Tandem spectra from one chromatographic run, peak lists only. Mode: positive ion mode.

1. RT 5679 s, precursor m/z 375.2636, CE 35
No.,m/z (Th),RelativeIntensity
1,163.2084,3
2,217.0521,2
3,249.1030,10
4,299.6772,2
5,302.2604,3
6,317.1768,9
7,321.2171,5
8,330.2799,9
9,333.0022,17
10,334.3227,7
11,344.2883,100
12,347.2752,13
13,357.2204,23

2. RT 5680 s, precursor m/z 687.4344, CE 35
No.,m/z (Th),RelativeIntensity
1,344.2622,100

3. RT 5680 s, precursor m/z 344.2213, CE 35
No.,m/z (Th),RelativeIntensity
1,135.0270,68
2,136.0078,45
3,145.0073,14
4,174.9758,19
5,177.0886,11
6,211.1401,10
7,212.1916,10
8,222.2573,100
9,223.2709,93
10,230.1191,23
11,241.1494,45
12,242.1534,69
13,259.0789,50
14,260.2059,42

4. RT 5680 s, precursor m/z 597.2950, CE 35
No.,m/z (Th),RelativeIntensity
1,251.2289,7
2,449.2402,15
3,484.3735,3
4,512.2855,100

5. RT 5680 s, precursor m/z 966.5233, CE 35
No.,m/z (Th),RelativeIntensity
1,481.3315,11
2,523.1385,6
3,545.5991,7
4,623.0495,42
5,645.2818,25
6,692.5640,19
7,929.3188,44
8,947.8008,55
9,948.8195,100

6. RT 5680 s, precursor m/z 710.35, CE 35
No.,m/z (Th),RelativeIntensity
1,366.2310,27
2,367.3489,3
3,512.2706,35
4,597.1890,100
5,691.8755,2

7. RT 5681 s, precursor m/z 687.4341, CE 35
No.,m/z (Th),RelativeIntensity
1,344.2429,100

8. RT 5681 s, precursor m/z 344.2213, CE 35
No.,m/z (Th),RelativeIntensity
1,135.0220,51
2,174.8429,14
3,211.0430,17
4,212.0588,15
5,222.1176,39
6,223.2278,73
7,229.2016,25
8,230.1970,13
9,241.1403,54
10,242.1939,33
11,259.1792,18
12,260.2405,37
13,314.2650,62
14,315.3160,100

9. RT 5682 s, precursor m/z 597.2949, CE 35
No.,m/z (Th),RelativeIntensity
1,251.1469,7
2,364.2457,2
3,449.2886,20
4,484.2802,2
5,512.2281,100

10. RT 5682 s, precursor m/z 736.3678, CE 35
No.,m/z (Th),RelativeIntensity
1,312.3129,8
2,623.3344,100

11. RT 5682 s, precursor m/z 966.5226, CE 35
No.,m/z (Th),RelativeIntensity
1,383.0909,8
2,465.5374,17
3,511.9296,13
4,539.3342,7
5,606.2372,8
6,623.9225,100
7,624.5455,17
8,687.7114,19
9,692.9045,12
10,765.5640,9
11,786.9676,10
12,820.7480,18
13,930.8785,27
14,949.6436,68

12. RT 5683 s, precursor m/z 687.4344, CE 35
No.,m/z (Th),RelativeIntensity
1,344.3672,100

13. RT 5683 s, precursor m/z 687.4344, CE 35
No.,m/z (Th),RelativeIntensity
1,344.2711,100

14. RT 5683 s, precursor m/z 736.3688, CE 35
No.,m/z (Th),RelativeIntensity
1,312.1853,5
2,538.3160,6
3,541.6426,4
4,542.3339,7
5,622.7935,2
6,623.3961,100

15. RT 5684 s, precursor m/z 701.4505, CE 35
No.,m/z (Th),RelativeIntensity
1,332.4028,14
2,339.2713,15
3,344.3550,100
4,358.3361,37
5,364.3514,18
6,421.2892,16
7,431.2522,14
8,451.4307,19
9,546.7021,15
10,655.1833,19
11,656.0591,22
12,657.2229,16
13,682.7585,33
14,683.3995,68

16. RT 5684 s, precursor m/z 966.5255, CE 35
No.,m/z (Th),RelativeIntensity
1,357.9098,31
2,364.0045,21
3,435.9672,15
4,539.4490,16
5,609.3399,48
6,611.4276,92
7,623.3702,100
8,624.4504,62
9,817.5755,41
10,858.9084,66
11,864.6486,34
12,948.7261,12
13,949.6430,82
14,962.8184,21

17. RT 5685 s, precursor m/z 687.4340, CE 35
No.,m/z (Th),RelativeIntensity
1,344.2356,100

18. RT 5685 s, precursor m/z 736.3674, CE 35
No.,m/z (Th),RelativeIntensity
1,312.2521,6
2,538.3685,3
3,623.2625,100

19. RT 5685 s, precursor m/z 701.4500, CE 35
No.,m/z (Th),RelativeIntensity
1,328.0127,9
2,344.3241,100
3,358.3456,12
4,363.2245,8
5,364.3923,10
6,494.3768,11
7,526.2220,8
8,615.3921,8
9,616.5117,7
10,623.4088,8
11,641.3787,9
12,655.1754,11
13,657.4978,10
14,683.4267,18

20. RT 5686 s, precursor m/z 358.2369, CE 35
No.,m/z (Th),RelativeIntensity
1,135.0033,26
2,148.9667,4
3,161.0309,14
4,173.0129,11
5,174.9719,16
6,187.0827,6
7,189.1261,6
8,236.2960,11
9,237.2151,4
10,257.1551,30
11,267.2324,23
12,285.1769,100
13,287.2817,14
14,341.2290,8

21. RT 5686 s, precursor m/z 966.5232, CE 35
No.,m/z (Th),RelativeIntensity
1,408.9533,26
2,538.2401,13
3,599.5609,16
4,623.3450,72
5,624.2797,53
6,666.3870,25
7,735.5104,12
8,817.7838,13
9,830.8471,24
10,882.0087,24
11,894.0471,38
12,931.6312,27
13,949.7924,100
14,950.7878,27

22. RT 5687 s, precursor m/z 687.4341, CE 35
No.,m/z (Th),RelativeIntensity
1,344.2897,100
2,345.2859,37

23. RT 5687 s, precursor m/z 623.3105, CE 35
No.,m/z (Th),RelativeIntensity
1,227.1160,13
2,312.1919,43
3,338.2700,3
4,364.2117,7
5,388.2953,3
6,390.2201,4
7,425.2021,5
8,453.2422,13
9,475.3931,4
10,494.2231,3
11,496.2470,3
12,510.2371,38
13,520.3206,4
14,538.3309,100

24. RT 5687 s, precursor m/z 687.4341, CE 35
No.,m/z (Th),RelativeIntensity
1,344.2766,73
2,345.2331,100
3,346.3217,52
4,489.2023,3
5,513.6501,2
6,574.2660,4
7,585.5717,4
8,586.6758,3
9,628.6354,3
10,653.3979,4
11,655.3389,3
12,670.8266,3

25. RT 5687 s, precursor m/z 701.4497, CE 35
No.,m/z (Th),RelativeIntensity
1,344.3463,100
2,358.3793,25
3,364.2410,4
4,399.0894,5
5,406.6660,4
6,418.3030,2
7,435.7034,3
8,494.3489,4
9,527.1513,4
10,625.6902,4
11,655.3541,3
12,682.8242,11
13,683.5687,12
14,684.9058,3

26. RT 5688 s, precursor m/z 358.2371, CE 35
No.,m/z (Th),RelativeIntensity
1,135.0327,27
2,148.9976,5
3,161.0230,14
4,172.9136,9
5,175.1054,23
6,187.1189,5
7,189.0377,5
8,236.1761,14
9,237.2064,5
10,257.1320,28
11,267.2005,19
12,285.1440,100
13,287.2624,11
14,341.2549,6

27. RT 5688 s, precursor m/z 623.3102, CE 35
No.,m/z (Th),RelativeIntensity
1,227.0466,10
2,286.2153,4
3,312.2065,38
4,338.2583,2
5,364.2279,7
6,390.1093,3
7,425.2252,5
8,453.2674,9
9,475.3739,4
10,496.3781,3
11,501.5060,3
12,510.3474,36
13,520.3446,4
14,538.2924,100

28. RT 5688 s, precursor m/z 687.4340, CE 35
No.,m/z (Th),RelativeIntensity
1,260.0250,2
2,344.3154,75
3,345.3730,100
4,346.3653,57
5,402.9600,6
6,404.1981,3
7,458.1458,2
8,557.6697,3
9,578.1859,3
10,586.4171,2
11,604.5768,3
12,644.2568,6
13,670.2416,3
14,671.5361,9

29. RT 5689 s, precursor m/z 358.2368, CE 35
No.,m/z (Th),RelativeIntensity
1,134.9874,19
2,149.1022,4
3,158.9660,5
4,161.0675,10
5,173.1557,10
6,175.1031,20
7,186.9899,5
8,236.1774,12
9,237.2069,5
10,257.0939,27
11,267.2778,19
12,285.1518,100
13,287.2727,15
14,341.3705,5

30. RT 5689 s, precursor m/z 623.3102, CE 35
No.,m/z (Th),RelativeIntensity
1,227.2138,5
2,312.2129,8
3,313.1990,13
4,314.3164,6
5,365.3219,6
6,453.3234,6
7,454.2241,7
8,511.3941,34
9,512.3735,11
10,538.3120,15
11,539.3185,100
12,540.2660,32
13,589.2643,7
14,607.3928,5

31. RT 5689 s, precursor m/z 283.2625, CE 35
No.,m/z (Th),RelativeIntensity
1,157.0375,2
2,171.0136,4
3,185.1052,9
4,199.0263,9
5,213.2003,11
6,226.9907,6
7,247.1888,25
8,265.2830,100

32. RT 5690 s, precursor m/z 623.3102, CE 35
No.,m/z (Th),RelativeIntensity
1,227.1005,13
2,286.2949,3
3,312.2437,39
4,364.3400,9
5,390.2890,3
6,425.1622,5
7,453.2770,15
8,475.4001,4
9,494.3683,3
10,496.4056,3
11,501.3815,2
12,510.2977,31
13,520.3403,5
14,538.2800,100

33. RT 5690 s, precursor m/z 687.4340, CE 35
No.,m/z (Th),RelativeIntensity
1,214.8783,4
2,344.2625,62
3,345.3008,100
4,404.3132,2
5,485.7299,6
6,536.3035,5
7,624.5341,3
8,629.1918,3
9,653.1846,7
10,662.5273,3
11,670.7542,3
12,671.6091,5

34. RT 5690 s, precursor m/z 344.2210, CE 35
No.,m/z (Th),RelativeIntensity
1,135.9903,49
2,210.9413,20
3,222.2165,48
4,223.2791,93
5,224.2077,47
6,231.1173,23
7,241.2633,55
8,242.1269,96
9,243.2513,45
10,260.2167,26
11,260.9342,20
12,315.3525,100
13,316.3229,92
14,328.2361,32

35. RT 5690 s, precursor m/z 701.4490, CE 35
No.,m/z (Th),RelativeIntensity
1,253.0235,19
2,345.3990,100
3,358.3585,11
4,359.3329,40
5,498.4454,8
6,597.0544,34
7,616.9859,22
8,656.3379,92
9,666.6006,46
10,675.6492,22
11,683.4313,42
12,684.3763,45
13,685.5818,56
14,693.0043,69

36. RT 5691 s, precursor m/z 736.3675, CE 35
No.,m/z (Th),RelativeIntensity
1,312.1819,8
2,313.1159,4
3,623.5112,30
4,624.3381,100

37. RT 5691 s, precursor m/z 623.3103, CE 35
No.,m/z (Th),RelativeIntensity
1,227.0810,14
2,260.1921,5
3,312.2293,30
4,313.1854,14
5,364.2693,9
6,391.4039,5
7,425.2288,10
8,453.2100,14
9,454.2370,6
10,510.3198,42
11,511.3244,18
12,521.3134,4
13,538.3190,100
14,539.3616,70

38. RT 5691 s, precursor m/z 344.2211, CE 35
No.,m/z (Th),RelativeIntensity
1,134.9700,28
2,136.0123,35
3,177.1939,13
4,212.2477,16
5,222.1260,35
6,223.2392,54
7,224.1059,26
8,242.0544,48
9,243.2048,36
10,314.3472,15
11,315.2311,100
12,316.3372,68
13,328.2990,13
14,328.9519,13

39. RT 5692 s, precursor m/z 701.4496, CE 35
No.,m/z (Th),RelativeIntensity
1,266.1041,4
2,344.2945,100
3,345.3920,61
4,400.2387,4
5,503.3340,9
6,572.3058,5
7,616.4877,7
8,617.4844,11
9,638.3935,9
10,648.2599,6
11,652.7061,5
12,683.0181,4
13,684.4407,28
14,685.2145,12

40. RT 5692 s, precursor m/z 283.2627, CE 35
No.,m/z (Th),RelativeIntensity
1,157.1269,3
2,163.2025,3
3,164.9229,2
4,171.0066,6
5,184.9248,8
6,191.1039,2
7,199.1335,9
8,213.0670,5
9,223.0648,2
10,227.1051,5
11,241.2298,3
12,247.2278,26
13,265.2891,100

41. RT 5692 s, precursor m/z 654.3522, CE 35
No.,m/z (Th),RelativeIntensity
1,618.2859,2
2,623.3152,100
3,635.5890,5

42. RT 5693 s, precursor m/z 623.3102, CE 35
No.,m/z (Th),RelativeIntensity
1,227.0957,10
2,312.1875,31
3,313.2853,6
4,364.1025,9
5,416.2260,4
6,425.2861,5
7,453.1965,14
8,454.2134,4
9,494.4379,4
10,510.3009,35
11,511.3023,16
12,520.2387,4
13,538.2772,100
14,539.3045,39

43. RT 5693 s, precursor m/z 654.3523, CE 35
No.,m/z (Th),RelativeIntensity
1,618.4436,2
2,622.7199,8
3,623.3671,100
4,635.5914,3
5,636.6270,2

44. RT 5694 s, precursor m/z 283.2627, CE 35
No.,m/z (Th),RelativeIntensity
1,108.9398,2
2,143.0657,3
3,157.0554,2
4,170.9535,5
5,185.0801,10
6,199.1160,6
7,209.1429,4
8,213.0424,8
9,222.9527,3
10,227.1637,7
11,241.1757,4
12,247.2219,26
13,265.2389,100

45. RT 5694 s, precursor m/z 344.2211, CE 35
No.,m/z (Th),RelativeIntensity
1,134.8979,25
2,135.9738,19
3,169.0978,6
4,212.1613,11
5,223.2764,35
6,224.2543,19
7,230.2130,10
8,242.2019,43
9,243.1068,15
10,259.2332,11
11,260.1787,26
12,261.1761,9
13,315.2503,100
14,316.2896,34

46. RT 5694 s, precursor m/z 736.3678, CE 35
No.,m/z (Th),RelativeIntensity
1,312.1951,5
2,313.2619,5
3,623.2332,28
4,624.2729,100

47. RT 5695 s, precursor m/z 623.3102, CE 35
No.,m/z (Th),RelativeIntensity
1,227.0504,12
2,312.2052,31
3,313.3217,7
4,364.2925,12
5,390.1448,3
6,425.4208,5
7,453.2378,11
8,454.2866,4
9,475.3895,3
10,510.3030,30
11,511.4128,11
12,520.2501,3
13,538.2863,100
14,539.2851,38

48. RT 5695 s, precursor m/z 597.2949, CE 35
No.,m/z (Th),RelativeIntensity
1,251.1678,13
2,364.1310,3
3,399.2798,2
4,427.1469,3
5,449.2681,19
6,450.4135,4
7,484.2817,5
8,512.2303,100
9,513.2558,38

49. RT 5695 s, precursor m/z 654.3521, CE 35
No.,m/z (Th),RelativeIntensity
1,623.2276,100

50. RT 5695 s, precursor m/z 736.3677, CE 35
No.,m/z (Th),RelativeIntensity
1,312.1911,6
2,313.2769,4
3,539.3557,3
4,623.3793,45
5,624.3163,100

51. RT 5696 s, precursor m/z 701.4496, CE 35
No.,m/z (Th),RelativeIntensity
1,337.9009,5
2,344.2833,100
3,345.2524,68
4,347.9935,7
5,358.3826,8
6,428.8088,5
7,570.4619,7
8,583.6964,12
9,603.8467,8
10,608.8834,5
11,656.2774,11
12,683.1219,21
13,684.5627,27
14,685.3610,18

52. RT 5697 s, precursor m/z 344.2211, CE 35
No.,m/z (Th),RelativeIntensity
1,134.9995,36
2,144.9643,8
3,158.9801,7
4,168.0331,8
5,175.2132,8
6,176.9147,7
7,201.2489,5
8,211.1403,15
9,222.1806,100
10,227.0603,5
11,229.0785,12
12,241.1559,52
13,259.1371,21
14,314.3314,88

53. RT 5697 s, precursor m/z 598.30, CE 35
No.,m/z (Th),RelativeIntensity
1,251.1464,11
2,364.1134,6
3,427.2593,3
4,449.3115,12
5,450.2792,4
6,484.2277,6
7,512.2271,100
8,513.2630,41

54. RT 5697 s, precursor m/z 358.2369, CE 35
No.,m/z (Th),RelativeIntensity
1,134.9414,26
2,161.0749,16
3,173.0317,10
4,175.0938,18
5,189.1385,7
6,236.1932,12
7,237.2220,9
8,257.1492,29
9,258.2009,8
10,267.1334,22
11,285.1617,100
12,286.1403,32
13,287.1907,14
14,341.2970,17

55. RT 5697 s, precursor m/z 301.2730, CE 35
No.,m/z (Th),RelativeIntensity
1,146.9147,18
2,187.1731,13
3,195.0396,7
4,199.1028,16
5,213.1031,10
6,229.2286,9
7,242.2689,28
8,256.8391,11
9,258.8560,35
10,269.0561,15
11,273.2683,11
12,283.0544,100
13,286.2840,11
14,293.0848,10

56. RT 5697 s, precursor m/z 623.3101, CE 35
No.,m/z (Th),RelativeIntensity
1,227.1058,12
2,312.3617,19
3,313.2030,28
4,314.0782,11
5,453.3278,15
6,454.2101,18
7,455.2439,12
8,498.2333,10
9,511.3442,44
10,538.7303,14
11,539.3406,86
12,540.3539,100
13,552.3538,14
14,567.4268,14

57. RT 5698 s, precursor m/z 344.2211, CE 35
No.,m/z (Th),RelativeIntensity
1,97.9328,9
2,134.9702,39
3,144.9600,6
4,168.0135,7
5,175.1032,13
6,177.1900,6
7,211.1861,16
8,222.2665,77
9,227.2016,4
10,228.9805,23
11,241.1516,52
12,259.1101,37
13,314.3115,100
14,326.0676,6

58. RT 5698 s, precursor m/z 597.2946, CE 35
No.,m/z (Th),RelativeIntensity
1,251.1243,9
2,364.1167,5
3,427.1865,3
4,449.2662,10
5,450.3655,4
6,484.2523,4
7,512.2511,100
8,513.2325,37

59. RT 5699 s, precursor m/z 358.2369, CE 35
No.,m/z (Th),RelativeIntensity
1,134.9641,27
2,148.9771,7
3,161.1279,11
4,172.9963,12
5,175.1375,19
6,236.1249,11
7,257.1793,28
8,258.1524,13
9,267.1998,26
10,268.1155,7
11,285.1620,100
12,286.1789,35
13,287.2029,12
14,341.2836,26

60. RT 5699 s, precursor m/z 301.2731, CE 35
No.,m/z (Th),RelativeIntensity
1,191.2059,22
2,212.9583,7
3,221.2716,8
4,223.0536,10
5,227.0705,8
6,241.2467,27
7,243.1035,25
8,254.8075,25
9,256.8893,11
10,258.7943,10
11,272.7734,12
12,280.2339,9
13,283.2292,100
14,284.1801,17

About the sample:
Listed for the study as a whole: food metagenome, blank sample
Mass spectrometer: LTQ-FT (Thermo Fisher Scientific)
Run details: food: Pork sausage Vienna; organism: food metagenome
Title: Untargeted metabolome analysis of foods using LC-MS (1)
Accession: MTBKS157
